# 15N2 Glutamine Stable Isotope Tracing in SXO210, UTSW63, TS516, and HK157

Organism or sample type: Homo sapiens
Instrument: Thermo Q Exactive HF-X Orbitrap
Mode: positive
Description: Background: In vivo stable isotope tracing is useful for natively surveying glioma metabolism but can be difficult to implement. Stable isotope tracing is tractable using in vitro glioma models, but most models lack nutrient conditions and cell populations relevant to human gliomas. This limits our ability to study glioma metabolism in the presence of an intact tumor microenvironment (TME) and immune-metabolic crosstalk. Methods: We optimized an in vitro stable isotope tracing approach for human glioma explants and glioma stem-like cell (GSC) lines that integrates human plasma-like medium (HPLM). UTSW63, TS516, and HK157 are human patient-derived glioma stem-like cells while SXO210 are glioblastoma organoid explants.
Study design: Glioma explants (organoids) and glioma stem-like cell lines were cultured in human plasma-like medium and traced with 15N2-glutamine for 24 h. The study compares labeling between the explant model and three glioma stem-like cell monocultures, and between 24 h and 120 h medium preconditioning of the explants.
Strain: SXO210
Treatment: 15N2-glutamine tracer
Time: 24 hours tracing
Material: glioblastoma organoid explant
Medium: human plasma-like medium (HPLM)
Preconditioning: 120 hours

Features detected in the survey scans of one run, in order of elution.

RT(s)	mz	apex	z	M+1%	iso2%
159	212.089	2.5e5	-	-	-
159	304.310	2.1e5	-	-	-
159	152.047	1.9e5	-	-	-
159	558.419	1.3e5	-	-	-
159	304.398	1.2e5	-	-	-
159	272.258	1.1e5	-	-	-
159	239.094	1.0e5	-	-	-
159	341.136	9.3e4	-	-	-
159	98.984	6.8e4	-	-	-
160	346.309	5.9e5	-	-	-
160	217.104	4.3e5	-	-	-
160	112.075	4.2e5	-	-	-
160	304.288	2.4e5	-	-	-
160	616.461	1.9e5	-	-	-
160	130.113	1.8e5	-	-	-
160	213.094	1.2e5	-	-	-
160	446.187	1.2e5	-	-	-
160	461.284	1.0e5	-	-	-
160	75.100	8.6e4	-	-	-
160	322.077	8.1e4	-	-	-
160	192.103	7.3e4	-	-	-
160	130.094	6.5e4	-	-	-
162	336.192	1.9e5	-	-	-
162	130.083	1.7e5	-	-	-
162	382.315	1.6e5	-	-	-
162	130.059	1.5e5	-	-	-
162	104.107	1.4e5	-	-	-
162	541.346	8.7e4	-	-	-
163	148.130	2.5e5	-	-	-
163	101.071	2.4e5	-	-	-
163	195.058	1.9e5	-	-	-
163	426.340	1.8e5	-	-	-
163	208.107	1.7e5	-	-	-
163	602.444	1.6e5	-	-	-
163	640.584	1.6e5	-	-	-
163	268.099	1.2e5	-	-	-
163	352.304	1.2e5	-	-	-
163	286.337	1.0e5	-	-	-
163	444.330	1.0e5	-	-	-
163	542.424	9.7e4	-	-	-
163	148.106	9.7e4	-	-	-
163	570.456	9.6e4	-	-	-
163	128.107	7.7e4	-	-	-
164	256.299	4.0e5	-	-	-
164	187.224	3.6e5	-	-	-
164	230.247	3.0e5	-	-	-
164	484.382	3.0e5	-	-	-
164	253.190	2.2e5	-	-	-
164	396.331	2.1e5	-	-	-
164	218.174	1.9e5	-	-	-
164	370.294	1.4e5	-	-	-
164	522.595	1.2e5	-	-	-
164	76.074	1.2e5	-	-	-
164	170.117	1.1e5	-	-	-
164	399.325	1.1e5	-	-	-
164	168.068	1.1e5	-	-	-
164	444.175	1.0e5	-	-	-
164	379.304	9.7e4	-	-	-
164	206.138	9.5e4	-	-	-
164	129.066	9.4e4	-	-	-
164	301.284	7.8e4	-	-	-
165	372.346	5.0e5	-	-	-
165	304.290	2.9e5	-	-	-
165	328.159	2.1e5	-	-	-
165	85.052	1.7e5	-	-	-
165	128.070	1.0e5	-	-	-
165	704.513	9.1e4	-	-	-
166	377.228	2.6e5	-	-	-
166	244.263	1.5e5	-	-	-
166	144.927	1.1e5	-	-	-
166	103.956	1.1e5	-	-	-
166	496.419	1.0e5	-	-	-
166	512.414	1.0e5	-	-	-
166	454.372	9.7e4	-	-	-
166	483.140	9.2e4	-	-	-
166	208.127	6.8e4	-	-	-
167	365.206	1.3e5	-	-	-
167	309.126	9.9e4	-	-	-
167	503.375	8.5e4	-	-	-
167	159.112	8.4e4	-	-	-
168	148.100	3.5e5	-	-	-
168	148.064	1.8e5	-	-	-
168	148.131	1.6e5	-	-	-
168	210.133	9.8e4	-	-	-
168	298.185	7.2e4	-	-	-
170	136.061	1.8e5	-	-	-
170	311.133	1.6e5	-	-	-
170	214.983	1.3e5	-	-	-
170	167.100	1.2e5	-	-	-
170	585.372	9.9e4	-	-	-
170	212.111	8.0e4	-	-	-
170	394.351	7.3e4	-	-	-
170	139.050	6.3e4	-	-	-
170	77.800	6.0e4	-	-	-
171	148.093	2.4e5	-	-	-
171	447.115	1.4e5	-	-	-
171	179.063	1.1e5	-	-	-
171	193.158	9.6e4	-	-	-
171	195.087	7.5e4	-	-	-
172	168.123	2.4e5	-	-	-
